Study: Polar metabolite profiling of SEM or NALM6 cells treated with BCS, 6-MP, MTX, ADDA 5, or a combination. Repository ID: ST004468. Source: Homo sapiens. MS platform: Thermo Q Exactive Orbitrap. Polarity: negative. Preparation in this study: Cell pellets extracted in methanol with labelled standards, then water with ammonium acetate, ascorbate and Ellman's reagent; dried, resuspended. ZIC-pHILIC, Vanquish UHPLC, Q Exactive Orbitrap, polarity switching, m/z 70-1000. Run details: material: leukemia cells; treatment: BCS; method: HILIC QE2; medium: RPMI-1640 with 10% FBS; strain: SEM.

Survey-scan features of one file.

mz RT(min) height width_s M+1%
453.850 18.81 1.9e6 21 -
80.012 18.81 1.6e6 39 -
416.900 18.81 1.5e6 25 -
164.965 18.81 1.3e6 36 -
507.836 18.81 1.0e6 26 -
362.892 18.81 6.6e5 25 -
719.767 18.81 6.4e5 20 -
686.280 18.81 6.0e5 21 63
792.245 18.81 5.5e5 17 -
614.803 18.81 5.4e5 22 -
228.923 18.81 5.4e5 17 -
838.062 18.81 5.3e5 19 -
825.230 18.81 4.9e5 14 -
190.944 18.81 4.8e5 32 -
162.905 18.81 4.6e5 22 -
185.977 18.81 4.4e5 35 -
400.841 18.81 4.4e5 25 -
878.214 18.81 3.7e5 22 -
454.352 18.81 2.6e5 14 -
335.398 18.81 2.4e5 13 -
82.973 18.81 2.3e5 30 -
163.995 18.81 2.3e5 36 -
268.909 18.81 2.2e5 26 -
246.943 18.81 2.0e5 9 -
134.975 18.81 1.9e5 33 -
400.654 18.81 1.8e5 7 -
228.953 18.81 1.7e5 3 -
683.443 18.82 4.0e5 14 -
400.846 18.82 3.7e5 21 -
334.880 18.82 3.3e5 24 -
654.792 18.82 2.9e5 20 -
206.951 18.83 2.0e6 33 -
163.965 18.83 1.3e6 36 -
864.723 18.83 1.1e6 22 -
970.687 18.83 1.1e6 23 -
162.968 18.83 8.3e5 35 -
802.741 18.83 7.8e5 23 -
666.282 18.83 7.7e5 17 59
950.691 18.83 7.3e5 19 -
256.927 18.83 7.3e5 29 -
123.972 18.83 4.9e5 36 -
91.639 18.83 4.8e5 23 -
272.922 18.83 4.8e5 29 -
580.814 18.83 3.0e5 6 -
315.402 18.83 2.7e5 14 -
268.940 18.83 2.4e5 28 -
440.893 18.83 2.1e5 26 -
293.920 18.83 1.8e5 13 -
91.638 18.83 1.8e5 25 -
165.974 18.83 1.7e5 20 -
161.977 18.83 1.6e5 6 -
560.317 18.85 5.7e5 20 -
314.900 18.85 2.6e6 25 5
791.743 18.85 2.1e6 22 -
402.873 18.85 1.5e6 26 -
758.758 18.85 1.5e6 25 -
82.975 18.85 1.1e6 32 -
368.885 18.85 1.1e6 20 -
189.944 18.85 8.3e5 35 -
931.697 18.85 6.2e5 20 65
983.677 18.85 5.8e5 19 -
739.262 18.85 5.7e5 22 61
522.863 18.85 5.7e5 24 -
484.851 18.85 3.6e5 15 -
878.715 18.85 3.2e5 9 -
79.865 18.85 2.6e5 13 -
383.889 18.85 2.1e5 23 -
454.853 18.85 1.8e5 14 -
984.179 18.85 1.8e5 7 -
400.904 18.85 1.7e5 25 -
334.917 18.87 4.8e5 28 -
334.913 18.87 4.0e5 27 -
400.890 18.87 3.0e5 26 -
310.935 18.88 2.0e6 29 -
336.901 18.88 1.5e6 26 7
482.872 18.88 9.8e5 25 -
144.977 18.88 8.8e5 35 -
171.962 18.88 7.5e5 35 -
767.418 18.88 5.6e5 19 -
826.733 18.88 5.0e5 22 -
548.829 18.88 4.4e5 25 -
124.973 18.88 4.1e5 32 -
732.094 18.88 4.0e5 25 -
489.854 18.88 2.7e5 19 -
931.195 18.88 2.2e5 9 -
171.140 18.88 2.1e5 57 -
335.058 18.88 2.0e5 14 -
779.763 18.88 1.8e5 13 -
295.037 18.88 1.7e5 17 -
481.888 18.88 1.7e5 23 -
400.833 18.88 1.7e5 23 -
908.711 18.90 1.0e6 25 -
860.051 18.90 4.0e5 29 -
420.864 18.90 3.1e5 16 -
440.829 18.90 2.1e5 25 -
230.948 18.90 1.8e5 20 -
150.964 18.90 1.8e5 30 -
123.005 18.90 1.8e5 35 -
162.954 18.93 6.5e5 17 -
873.382 18.93 4.3e5 25 -
188.949 18.95 1.7e5 12 -
228.842 18.97 2.6e5 7 -
162.956 18.97 4.9e5 16 -
162.907 18.97 3.6e5 16 -
228.917 18.97 2.2e5 12 -
188.931 19.00 2.1e5 6 -
229.025 19.02 2.5e5 6 -
122.964 19.02 2.0e5 10 -
124.003 19.02 1.8e5 7 -
792.746 19.02 1.7e5 7 -
118.943 19.17 1.8e5 34 -
138.943 19.22 5.1e5 6 -
799.730 19.22 1.7e5 9 -
726.751 19.24 2.1e5 9 -
746.747 19.24 2.1e5 7 -
640.782 19.24 2.1e5 6 -
693.765 19.24 2.0e5 9 -
779.734 19.24 1.8e5 7 -
408.855 19.26 4.4e5 9 10
375.870 19.26 3.0e5 9 11
673.770 19.26 2.2e5 7 20
620.786 19.26 1.9e5 9 21
840.705 19.27 3.2e5 9 -
734.738 19.27 2.6e5 9 -
946.670 19.27 2.5e5 7 -
567.803 19.27 1.7e5 7 13
628.773 19.29 3.7e5 8 11
522.806 19.29 4.0e5 11 7
355.873 19.29 3.4e5 9 11
284.899 19.29 2.2e5 11 -
310.878 19.31 1.9e6 12 -
350.871 19.31 1.4e6 11 4
416.842 19.31 1.4e6 9 6
456.835 19.31 7.1e5 9 -
562.800 19.31 2.4e5 11 10
644.747 19.32 2.5e5 7 17
750.713 19.32 2.2e5 6 -
856.678 19.32 2.1e5 8 -
363.860 19.32 2.0e5 6 18
578.774 19.34 1.9e5 8 -
432.816 19.34 8.1e5 9 8
95.986 19.34 7.4e5 6 -
472.809 19.34 4.2e5 8 6
538.780 19.34 3.1e5 8 7
424.829 19.34 2.3e5 6 30
660.721 19.36 1.8e5 6 23
178.935 19.37 2.3e6 17 2
366.845 19.37 8.2e5 10 4
554.756 19.37 2.6e5 8 10
488.783 19.39 3.5e5 9 7
326.852 19.39 1.4e6 11 4
448.790 19.39 6.0e5 9 10
161.959 19.39 2.1e5 23 -
140.941 19.42 2.3e5 24 -
570.730 19.42 2.2e5 9 10
260.880 19.44 2.1e6 15 2
382.819 19.44 6.8e5 12 5
504.757 19.44 2.9e5 9 5
328.850 19.44 1.7e5 12 -
182.932 19.45 8.6e5 26 -
464.764 19.45 5.7e5 14 9
586.703 19.45 2.3e5 11 10
118.959 19.47 3.8e5 11 -
344.824 19.47 2.5e5 21 -
194.909 19.50 5.8e5 26 -
135.031 19.52 5.2e5 12 -
99.009 19.52 2.1e5 6 -
276.854 19.55 1.9e6 26 3
200.904 19.55 1.7e5 26 -
156.915 19.57 2.4e5 23 -
95.986 19.60 1.6e6 31 -
496.712 19.60 4.8e5 28 -
376.772 19.60 2.6e5 23 -
72.970 19.62 1.8e6 32 -
154.917 19.65 1.5e6 26 -
198.906 19.65 1.2e6 24 -
238.860 19.65 1.2e6 22 3
292.828 19.65 1.1e6 23 3
374.774 19.65 7.4e5 24 -
498.710 19.65 2.1e5 29 -
430.740 19.67 3.1e5 23 -
512.686 19.67 2.2e5 23 -
336.818 19.67 1.8e5 20 -
448.791 19.69 2.4e5 3 -
366.845 19.69 2.0e5 3 -
310.878 19.69 1.8e5 3 -
